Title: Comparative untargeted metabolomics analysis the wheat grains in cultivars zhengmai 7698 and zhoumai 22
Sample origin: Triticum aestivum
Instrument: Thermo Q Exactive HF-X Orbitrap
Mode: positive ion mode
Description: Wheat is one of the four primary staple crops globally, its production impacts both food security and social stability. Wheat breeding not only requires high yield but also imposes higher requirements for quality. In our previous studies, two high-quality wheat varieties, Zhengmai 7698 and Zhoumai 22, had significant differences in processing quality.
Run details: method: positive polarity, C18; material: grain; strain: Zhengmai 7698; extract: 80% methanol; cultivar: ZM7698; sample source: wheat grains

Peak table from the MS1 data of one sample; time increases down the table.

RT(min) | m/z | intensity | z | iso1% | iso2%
8.67 | 763.3410 | 1.6e7 | 1 | 35 | 12
8.67 | 245.2262 | 1.2e7 | 1 | 20 | -
8.67 | 696.4151 | 1.0e7 | 1 | 48 | -
8.67 | 939.5907 | 8.0e6 | 1 | 25 | -
8.67 | 335.2557 | 7.7e6 | 1 | 25 | -
8.67 | 717.3423 | 7.2e6 | 1 | 37 | -
8.67 | 723.3529 | 6.8e6 | 1 | 45 | -
8.67 | 698.3632 | 5.2e6 | 2 | 63 | -
8.67 | 529.2533 | 5.1e6 | - | - | -
8.68 | 301.2134 | 8.7e6 | 1 | 25 | -
8.68 | 750.9591 | 5.0e6 | 2 | 66 | -
8.69 | 477.4385 | 1.9e7 | 1 | 32 | -
8.69 | 344.2104 | 1.8e7 | 1 | 17 | -
8.69 | 312.1841 | 1.6e7 | 1 | 15 | -
8.69 | 455.4565 | 6.5e6 | - | - | -
8.69 | 393.2971 | 5.7e6 | - | - | -
8.69 | 229.2295 | 4.1e6 | - | - | -
8.69 | 591.4978 | 4.0e6 | - | - | -
8.69 | 765.3858 | 3.7e6 | 1 | 46 | -
8.69 | 395.2900 | 3.7e6 | - | - | -
8.70 | 938.5879 | 2.3e7 | - | - | -
8.70 | 395.0619 | 2.3e7 | 1 | 32 | 22
8.70 | 417.2718 | 1.7e7 | 1 | 20 | -
8.70 | 293.2083 | 1.6e7 | 1 | 16 | -
8.70 | 373.2343 | 3.5e6 | - | - | -
8.70 | 437.3024 | 3.5e6 | - | - | -
8.70 | 587.5482 | 3.5e6 | - | - | -
8.70 | 439.2537 | 3.3e6 | - | - | -
8.71 | 315.1905 | 4.1e6 | - | - | -
8.72 | 443.2043 | 1.5e7 | 1 | 25 | -
8.72 | 481.3283 | 1.3e7 | 1 | 31 | -
8.72 | 425.3409 | 3.8e6 | 1 | 43 | -
8.73 | 631.4905 | 7.6e6 | 1 | 40 | -
8.73 | 851.5574 | 4.9e6 | - | - | -
8.73 | 748.4948 | 3.4e6 | - | - | -
8.74 | 875.5562 | 2.2e7 | 1 | 28 | 7
8.74 | 412.2709 | 1.0e7 | - | - | -
8.74 | 455.2161 | 3.4e6 | - | - | -
8.75 | 544.2639 | 6.0e6 | 1 | 27 | -
8.75 | 258.6233 | 4.7e6 | - | - | -
8.75 | 457.2324 | 3.6e6 | - | - | -
8.75 | 590.2433 | 3.5e6 | - | - | -
8.75 | 516.2388 | 3.4e6 | - | - | -
8.76 | 522.2564 | 1.9e7 | 1 | 24 | -
8.76 | 325.2345 | 1.7e7 | 1 | 22 | -
8.76 | 323.2554 | 7.8e6 | 1 | 26 | -
8.76 | 295.2242 | 4.7e6 | - | - | -
8.76 | 425.2890 | 3.5e6 | - | - | -
8.77 | 451.3179 | 4.0e6 | 1 | 36 | -
8.78 | 850.5532 | 8.6e6 | - | - | -
8.78 | 411.2861 | 6.8e6 | 1 | 31 | -
8.78 | 424.8965 | 4.6e6 | - | - | -
8.79 | 375.2501 | 2.3e7 | 1 | 24 | -
8.79 | 487.2305 | 1.7e7 | 1 | 23 | -
8.79 | 309.2396 | 1.5e7 | 1 | 18 | -
8.79 | 319.2240 | 3.6e6 | - | - | -
8.80 | 385.2918 | 8.7e6 | 1 | 23 | -
8.80 | 343.2217 | 7.0e6 | - | - | -
8.80 | 194.1149 | 3.8e6 | - | - | -
8.80 | 352.2451 | 3.8e6 | - | - | -
8.81 | 368.2767 | 1.3e7 | 1 | 23 | -
8.81 | 618.2263 | 5.0e6 | 1 | 31 | -
8.81 | 807.0650 | 4.4e6 | - | - | -
8.81 | 337.2343 | 4.1e6 | - | - | -
8.82 | 411.7691 | 2.2e7 | - | - | -
8.82 | 278.1454 | 1.1e7 | 2 | 26 | -
8.82 | 499.3248 | 6.2e6 | 1 | 24 | -
8.82 | 607.3059 | 5.9e6 | 1 | 30 | -
8.82 | 481.3645 | 5.4e6 | - | - | -
8.82 | 555.2923 | 3.3e6 | - | - | -
8.83 | 794.6102 | 2.4e7 | 1 | 42 | 13
8.83 | 677.3708 | 1.6e7 | 1 | 40 | -
8.83 | 942.5397 | 5.3e6 | 1 | 44 | -
8.83 | 601.2883 | 4.6e6 | 1 | 40 | -
8.84 | 447.2864 | 2.6e7 | 1 | 28 | -
8.84 | 158.9640 | 9.2e6 | - | - | -
8.85 | 463.3177 | 1.2e7 | 1 | 34 | -
8.85 | 243.2106 | 8.4e6 | 1 | 22 | -
8.85 | 368.2168 | 4.8e6 | - | - | -
8.86 | 362.1997 | 1.8e7 | 1 | 22 | -
8.86 | 531.2564 | 1.3e7 | 1 | 24 | -
8.86 | 513.3186 | 9.6e6 | 1 | 34 | -
8.86 | 467.3497 | 7.7e6 | 1 | 36 | -
8.86 | 316.2035 | 4.6e6 | - | - | -
8.87 | 441.3357 | 6.8e6 | 1 | 34 | -
8.87 | 504.3053 | 4.5e6 | - | - | -
8.87 | 413.3018 | 3.8e6 | - | - | -
8.88 | 613.4065 | 1.7e7 | 1 | 40 | 10
8.88 | 429.3182 | 1.2e7 | 1 | 26 | -
8.88 | 553.2973 | 1.1e7 | 1 | 29 | -
8.88 | 473.3442 | 8.3e6 | 1 | 33 | -
8.88 | 362.9260 | 5.0e6 | - | - | -
8.88 | 356.9091 | 4.0e6 | - | - | -
8.88 | 804.6197 | 4.0e6 | - | - | -
8.88 | 869.5374 | 3.4e6 | 1 | 46 | -
8.89 | 348.2868 | 1.8e7 | 1 | 22 | -
8.90 | 461.3019 | 8.1e6 | 1 | 44 | -
8.90 | 413.2655 | 4.5e6 | - | - | -
8.90 | 347.2551 | 3.3e6 | - | - | -
8.91 | 288.2294 | 1.7e7 | 1 | 22 | -
8.91 | 553.2556 | 1.2e7 | 1 | 38 | -
8.91 | 276.2149 | 9.5e6 | - | - | -
8.91 | 575.2823 | 9.1e6 | 1 | 27 | -
8.91 | 483.3447 | 4.1e6 | - | - | -
8.91 | 300.2131 | 4.0e6 | - | - | -
8.92 | 393.2216 | 8.3e6 | - | - | -
8.92 | 868.5339 | 5.8e6 | - | - | -
8.92 | 537.3818 | 5.1e6 | 2 | 50 | -
8.92 | 163.1479 | 3.5e6 | - | - | -
8.92 | 114.0914 | 3.3e6 | - | - | -
8.93 | 285.2419 | 2.1e7 | 1 | 17 | -
8.93 | 387.2048 | 2.0e7 | 1 | 28 | -
8.93 | 344.2167 | 1.2e7 | 1 | 17 | -
8.93 | 255.2448 | 7.0e6 | - | - | -
8.93 | 184.1695 | 5.8e6 | - | - | -
8.93 | 170.1538 | 5.7e6 | - | - | -
8.93 | 578.4746 | 5.5e6 | - | - | -
8.93 | 156.1382 | 5.4e6 | - | - | -
8.93 | 135.1167 | 5.2e6 | - | - | -
8.93 | 370.2259 | 5.0e6 | - | - | -
8.93 | 142.1225 | 5.0e6 | - | - | -
8.93 | 803.0517 | 4.8e6 | - | - | -
8.93 | 406.1870 | 4.7e6 | - | - | -
8.93 | 371.2281 | 4.4e6 | - | - | -
8.93 | 212.2009 | 4.4e6 | - | - | -
8.93 | 273.2212 | 4.1e6 | - | - | -
8.93 | 746.2825 | 4.1e6 | - | - | -
8.93 | 297.7237 | 4.0e6 | - | - | -
8.93 | 128.1069 | 3.9e6 | - | - | -
8.93 | 292.2033 | 3.9e6 | - | - | -
8.93 | 791.4022 | 3.6e6 | - | - | -
8.93 | 324.2208 | 3.5e6 | - | - | -
8.93 | 430.7694 | 3.3e6 | - | - | -
8.93 | 322.2231 | 3.3e6 | - | - | -
8.93 | 121.1011 | 3.3e6 | - | - | -
8.94 | 507.4879 | 2.4e7 | 1 | 38 | -
8.94 | 516.3055 | 2.1e7 | 1 | 35 | -
8.94 | 494.3234 | 1.9e7 | 1 | 28 | -
8.94 | 104.1072 | 6.8e6 | - | - | -
8.94 | 303.2523 | 6.5e6 | - | - | -
8.94 | 354.2487 | 5.1e6 | - | - | -
8.94 | 266.2475 | 4.7e6 | - | - | -
8.94 | 406.2665 | 4.3e6 | - | - | -
8.94 | 641.2663 | 4.0e6 | - | - | -
8.95 | 483.2476 | 2.4e7 | 1 | 32 | -
8.95 | 604.2912 | 1.5e7 | 1 | 27 | -
8.95 | 353.2681 | 1.1e7 | 1 | 33 | -
8.95 | 198.1852 | 7.2e6 | - | - | -
8.95 | 678.2969 | 6.9e6 | 1 | 37 | -
8.95 | 673.4351 | 5.5e6 | 2 | 85 | -
8.95 | 221.5739 | 5.4e6 | - | - | -
8.95 | 351.2203 | 4.8e6 | - | - | -
8.95 | 1041.5878 | 4.3e6 | 1 | 50 | -
8.95 | 149.1323 | 4.2e6 | - | - | -
8.95 | 385.2432 | 4.1e6 | - | - | -
8.95 | 726.2176 | 3.6e6 | - | - | -
8.95 | 741.5225 | 3.6e6 | - | - | -
8.96 | 590.2435 | 1.5e7 | 1 | 22 | -
8.96 | 1301.9008 | 1.0e7 | 1 | 94 | 77
8.96 | 658.2305 | 1.0e7 | 1 | 40 | -
8.96 | 619.2841 | 7.5e6 | 1 | 37 | -
8.96 | 619.3094 | 5.8e6 | - | - | -
8.96 | 584.2261 | 5.5e6 | - | - | -
8.96 | 740.2664 | 4.1e6 | - | - | -
8.96 | 459.3462 | 4.0e6 | - | - | -
8.96 | 649.4044 | 3.5e6 | 2 | 120 | -
8.96 | 439.2219 | 3.4e6 | - | - | -
8.96 | 497.2653 | 3.4e6 | - | - | -
8.97 | 258.6232 | 1.4e7 | 2 | 27 | -
8.97 | 516.2387 | 1.2e7 | 1 | 25 | -
8.97 | 460.2815 | 9.3e6 | 1 | 37 | -
8.97 | 747.4917 | 7.8e6 | - | - | -
8.97 | 473.1971 | 7.2e6 | - | - | -
8.97 | 487.2124 | 5.8e6 | - | - | -
8.97 | 670.4291 | 5.5e6 | - | - | -
8.97 | 518.2896 | 5.5e6 | - | - | -
8.97 | 1281.8369 | 3.9e6 | 1 | 92 | 66
8.97 | 1303.8196 | 3.8e6 | 1 | 78 | 73
8.97 | 955.5775 | 3.6e6 | - | - | -
8.99 | 374.3025 | 1.4e7 | 1 | 25 | -
8.99 | 804.6188 | 4.8e6 | - | - | -
8.99 | 537.8119 | 4.6e6 | - | - | -
8.99 | 319.1943 | 3.6e6 | - | - | -
8.99 | 663.3352 | 3.6e6 | - | - | -
8.99 | 516.7882 | 3.6e6 | - | - | -
9.00 | 544.2638 | 2.5e7 | 1 | 30 | 7
9.00 | 522.2816 | 1.9e7 | 1 | 25 | -
9.00 | 607.3057 | 1.8e7 | 1 | 32 | -
9.00 | 1320.8792 | 1.1e7 | 1 | 77 | 69
9.00 | 534.3629 | 7.2e6 | 1 | 31 | -
9.00 | 566.2463 | 6.5e6 | 1 | 36 | -
9.00 | 649.4488 | 5.0e6 | - | - | -
9.00 | 1058.6487 | 4.3e6 | - | - | -
9.00 | 884.5247 | 4.1e6 | - | - | -
9.00 | 546.3199 | 4.0e6 | - | - | -
9.01 | 355.2837 | 2.3e7 | 1 | 24 | -
9.01 | 514.2898 | 1.6e7 | 1 | 26 | -
9.01 | 245.2262 | 1.6e7 | 1 | 21 | -
9.01 | 492.3078 | 1.5e7 | 1 | 28 | -
9.01 | 601.2884 | 1.4e7 | 1 | 31 | -
9.01 | 555.2927 | 9.3e6 | 1 | 31 | -
9.01 | 561.3010 | 5.6e6 | - | - | -
9.01 | 404.7654 | 5.4e6 | 2 | 43 | -
9.01 | 668.9263 | 5.3e6 | 2 | 112 | -
9.01 | 536.3099 | 5.1e6 | 2 | 67 | -
9.01 | 499.3250 | 4.6e6 | - | - | -
9.01 | 536.2727 | 4.0e6 | - | - | -
9.01 | 371.1621 | 3.8e6 | - | - | -
9.01 | 392.3130 | 3.8e6 | - | - | -
9.02 | 376.3182 | 1.9e7 | 1 | 30 | -
9.02 | 254.2347 | 7.2e6 | - | - | -
9.02 | 623.2705 | 6.2e6 | 1 | 28 | -
9.02 | 605.4225 | 5.3e6 | 1 | 41 | -
9.02 | 443.3512 | 4.6e6 | - | - | -
9.03 | 242.2477 | 1.8e7 | - | - | -
9.03 | 264.2296 | 9.9e6 | - | - | -
9.03 | 517.3703 | 7.4e6 | 1 | 28 | -
9.03 | 561.3970 | 7.2e6 | - | - | -
9.03 | 347.1717 | 4.9e6 | - | - | -
9.03 | 553.4703 | 3.8e6 | - | - | -
9.03 | 319.2241 | 3.8e6 | - | - | -
9.04 | 393.2725 | 5.0e6 | - | - | -
9.04 | 782.4996 | 5.0e6 | - | - | -
9.04 | 782.4585 | 3.3e6 | - | - | -
9.04 | 703.3868 | 1.6e7 | 1 | 37 | -
9.04 | 467.2972 | 1.0e7 | 1 | 25 | -
9.04 | 253.2137 | 3.3e6 | - | - | -
9.05 | 306.2788 | 2.6e7 | 1 | 18 | -
9.05 | 740.5173 | 7.7e6 | - | - | -
9.05 | 403.3566 | 7.3e6 | 1 | 31 | -
9.06 | 528.3057 | 1.2e7 | 1 | 30 | -
9.06 | 866.5206 | 1.1e7 | - | - | -
9.06 | 506.3247 | 8.0e6 | 1 | 30 | -
9.06 | 1196.3365 | 6.4e6 | - | - | -
9.07 | 553.2507 | 1.5e7 | 1 | 28 | -
9.07 | 611.3907 | 7.0e6 | 1 | 57 | -
9.07 | 430.9133 | 6.4e6 | - | - | -
9.07 | 341.2659 | 5.4e6 | - | - | -
9.07 | 297.2397 | 5.1e6 | - | - | -
9.07 | 400.3648 | 4.5e6 | - | - | -
9.07 | 836.5398 | 3.8e6 | - | - | -
9.07 | 803.5511 | 3.8e6 | - | - | -
9.07 | 782.6772 | 3.4e6 | - | - | -
9.08 | 531.2693 | 2.0e7 | 1 | 25 | -
9.08 | 339.1574 | 1.4e7 | 1 | 12 | -
9.08 | 806.0585 | 1.1e7 | - | - | -
9.08 | 451.3540 | 9.2e6 | 1 | 34 | -
9.08 | 349.2709 | 5.9e6 | - | - | -
9.09 | 421.3435 | 2.1e7 | 1 | 36 | -
9.09 | 476.2743 | 1.8e7 | 1 | 26 | -
9.09 | 313.2733 | 8.5e6 | 1 | 23 | -
9.09 | 940.5256 | 8.3e6 | - | - | -
9.09 | 454.2922 | 8.1e6 | 1 | 29 | -
9.09 | 782.6357 | 6.4e6 | - | - | -
9.09 | 867.5241 | 6.1e6 | - | - | -
9.09 | 429.3725 | 4.6e6 | - | - | -
9.09 | 822.5378 | 4.6e6 | 1 | 46 | -
9.09 | 1195.8342 | 4.3e6 | - | - | -
9.09 | 481.3645 | 3.6e6 | - | - | -
9.09 | 625.2613 | 3.4e6 | - | - | -
9.10 | 603.3343 | 1.3e7 | 1 | 28 | -
9.10 | 399.3616 | 1.2e7 | - | - | -
9.10 | 804.6385 | 5.8e6 | - | - | -
9.10 | 498.2562 | 5.5e6 | - | - | -
9.10 | 802.0435 | 5.5e6 | 2 | 124 | -
9.10 | 821.5275 | 4.7e6 | - | - | -
9.10 | 1008.5128 | 4.5e6 | 1 | 39 | -
9.10 | 934.5080 | 4.4e6 | - | - | -
9.11 | 745.4768 | 1.8e7 | 1 | 44 | -
9.11 | 805.0516 | 1.3e7 | - | - | -
9.11 | 804.4791 | 5.2e6 | - | - | -
9.11 | 793.5583 | 4.9e6 | 2 | 78 | -
9.12 | 163.0130 | 8.9e6 | - | - | -
9.12 | 333.2398 | 5.1e6 | - | - | -
9.12 | 111.0208 | 4.7e6 | - | - | -
9.12 | 317.2064 | 4.2e6 | - | - | -
9.12 | 445.2323 | 4.1e6 | - | - | -
9.13 | 295.2242 | 1.0e7 | - | - | -
9.13 | 820.5235 | 9.0e6 | - | - | -
9.13 | 941.5282 | 5.6e6 | - | - | -
9.13 | 441.3359 | 4.5e6 | 1 | 37 | -
9.14 | 437.2871 | 6.2e6 | - | - | -
9.14 | 1196.8398 | 5.8e6 | 2 | 93 | -
9.14 | 794.5650 | 5.3e6 | - | - | -
9.14 | 599.4275 | 4.9e6 | - | - | -
9.14 | 1195.3324 | 3.7e6 | - | - | -
9.14 | 631.4168 | 3.5e6 | - | - | -
9.15 | 509.3077 | 4.2e6 | - | - | -
9.15 | 769.4962 | 3.9e6 | - | - | -
9.15 | 738.5453 | 3.8e6 | - | - | -
9.16 | 740.2665 | 9.3e6 | 1 | 35 | -
9.16 | 515.3185 | 8.7e6 | - | - | -
9.16 | 461.2034 | 7.2e6 | - | - | -
9.16 | 299.1979 | 5.1e6 | - | - | -
9.16 | 882.2577 | 3.9e6 | - | - | -
9.16 | 408.2406 | 3.8e6 | - | - | -
9.16 | 707.4906 | 3.4e6 | - | - | -
9.17 | 678.2959 | 2.3e7 | 1 | 32 | -
9.17 | 746.2832 | 1.5e7 | 1 | 34 | -
9.17 | 1064.2167 | 8.3e6 | 2 | 85 | -
9.17 | 277.2153 | 5.8e6 | - | - | -
9.17 | 671.9355 | 4.8e6 | - | - | -
9.17 | 931.0974 | 4.7e6 | - | - | -
9.17 | 551.3065 | 4.5e6 | - | - | -
9.17 | 1001.0892 | 4.1e6 | 1 | 50 | -
9.17 | 1098.7110 | 3.8e6 | 2 | 75 | -
9.18 | 1129.6398 | 2.3e7 | 1 | 64 | 24
9.18 | 104.1073 | 2.2e7 | - | - | -
9.18 | 558.2951 | 2.1e7 | 1 | 33 | -
9.18 | 673.4357 | 1.5e7 | 2 | 68 | -
9.18 | 933.1009 | 1.5e7 | 2 | 108 | -
9.18 | 1391.8695 | 7.2e6 | 1 | 95 | 56
9.18 | 1197.6264 | 7.2e6 | 1 | 75 | -
9.18 | 288.6519 | 7.0e6 | 2 | 35 | -
9.18 | 619.4387 | 5.9e6 | - | - | -
9.18 | 542.8201 | 5.5e6 | - | - | -
9.18 | 588.3139 | 5.4e6 | - | - | -
9.18 | 967.0941 | 5.0e6 | 2 | 107 | -
9.18 | 607.3004 | 4.9e6 | - | - | -
9.18 | 600.2793 | 4.7e6 | - | - | -
9.18 | 903.9694 | 4.7e6 | 2 | 76 | -
9.18 | 542.0896 | 4.5e6 | 3 | 102 | -
9.18 | 1099.7184 | 3.8e6 | - | - | -
9.18 | 321.6231 | 3.7e6 | - | - | -
9.18 | 1227.2641 | 3.6e6 | - | - | -
9.18 | 144.6524 | 3.3e6 | - | - | -
9.19 | 502.3286 | 2.2e7 | 1 | 26 | -
9.19 | 801.9867 | 2.0e7 | 2 | 78 | -
9.19 | 670.4272 | 1.7e7 | 2 | 71 | -
9.19 | 626.2733 | 1.6e7 | 1 | 36 | -
9.19 | 798.9782 | 1.3e7 | 2 | 72 | -
9.19 | 835.9810 | 1.0e7 | 2 | 101 | -
9.19 | 1062.1546 | 7.7e6 | - | - | -
9.19 | 531.3241 | 7.1e6 | 2 | 68 | -
9.19 | 930.0939 | 5.5e6 | 2 | 93 | -
9.19 | 1193.2687 | 4.5e6 | 2 | 114 | -
9.19 | 520.1218 | 3.8e6 | - | - | -
9.19 | 564.3029 | 3.6e6 | - | - | -
9.19 | 1096.1484 | 3.5e6 | - | - | -
9.19 | 135.5803 | 3.5e6 | - | - | -
9.20 | 271.6580 | 8.6e6 | - | - | -
9.20 | 869.9744 | 7.3e6 | 2 | 86 | -
9.20 | 371.1010 | 6.6e6 | - | - | -
9.20 | 629.3500 | 4.2e6 | - | - | -
9.20 | 832.9717 | 4.2e6 | 2 | 107 | -
9.20 | 520.5509 | 3.6e6 | - | - | -
9.21 | 1279.9149 | 8.2e6 | 1 | 62 | -
9.21 | 411.2860 | 6.1e6 | 2 | 70 | -
9.21 | 469.3286 | 3.8e6 | - | - | -
9.21 | 355.0697 | 3.5e6 | - | - | -
9.22 | 559.4044 | 9.3e6 | 2 | 43 | -
9.22 | 814.2703 | 6.8e6 | - | - | -
9.22 | 387.2502 | 5.9e6 | - | - | -
9.22 | 681.4187 | 3.9e6 | 2 | 87 | -
9.22 | 704.4212 | 3.8e6 | 2 | 92 | -
9.22 | 532.3897 | 3.6e6 | - | - | -
9.23 | 419.7765 | 1.5e7 | 2 | 33 | -
9.23 | 520.3019 | 1.1e7 | - | - | -
9.23 | 719.5395 | 3.6e6 | - | - | -
9.24 | 619.2850 | 1.4e7 | 1 | 40 | -
9.24 | 575.4122 | 7.6e6 | 1 | 38 | -
9.24 | 303.2160 | 6.3e6 | - | - | -
9.24 | 302.5161 | 5.6e6 | - | - | -
9.25 | 443.3342 | 1.5e7 | - | - | -
9.25 | 114.0915 | 1.2e7 | - | - | -
9.25 | 351.2499 | 7.6e6 | - | - | -
9.25 | 550.8910 | 7.4e6 | - | - | -
9.25 | 280.1745 | 6.2e6 | - | - | -
9.25 | 311.2562 | 5.1e6 | - | - | -
9.26 | 302.1446 | 1.6e7 | - | - | -
9.26 | 641.2671 | 8.0e6 | 1 | 53 | -
9.26 | 793.4970 | 3.9e6 | - | - | -
9.26 | 443.3502 | 3.7e6 | - | - | -
9.27 | 302.3428 | 1.8e7 | 1 | 23 | -
9.27 | 558.4362 | 1.1e7 | 1 | 56 | -
9.27 | 221.5853 | 8.2e6 | - | - | -
9.27 | 691.0226 | 5.6e6 | - | - | -
9.27 | 110.1047 | 3.7e6 | - | - | -
9.27 | 800.5356 | 2.3e7 | 1 | 41 | -
9.27 | 302.1952 | 2.1e7 | - | - | -
9.27 | 558.9026 | 1.5e7 | - | - | -
9.27 | 280.2186 | 9.1e6 | - | - | -
9.27 | 280.2129 | 4.9e6 | - | - | -
9.27 | 419.2897 | 4.4e6 | - | - | -
9.27 | 449.3025 | 3.9e6 | - | - | -
9.28 | 280.2285 | 1.6e7 | - | - | -
9.28 | 280.3024 | 1.5e7 | - | - | -
9.28 | 644.4746 | 1.4e7 | 1 | 23 | -
9.28 | 302.1843 | 1.1e7 | - | - | -
9.28 | 302.3287 | 1.0e7 | - | - | -
9.28 | 397.3095 | 6.3e6 | - | - | -
9.28 | 616.5016 | 5.6e6 | - | - | -
9.28 | 280.2090 | 5.4e6 | - | - | -
9.28 | 498.9010 | 3.7e6 | - | - | -
9.28 | 380.1875 | 3.6e6 | - | - | -
9.29 | 121.1013 | 1.8e7 | - | - | -
9.29 | 487.3603 | 1.1e7 | - | - | -
9.29 | 380.2645 | 6.3e6 | - | - | -
9.29 | 566.2433 | 4.8e6 | - | - | -
9.29 | 941.5299 | 3.9e6 | - | - | -
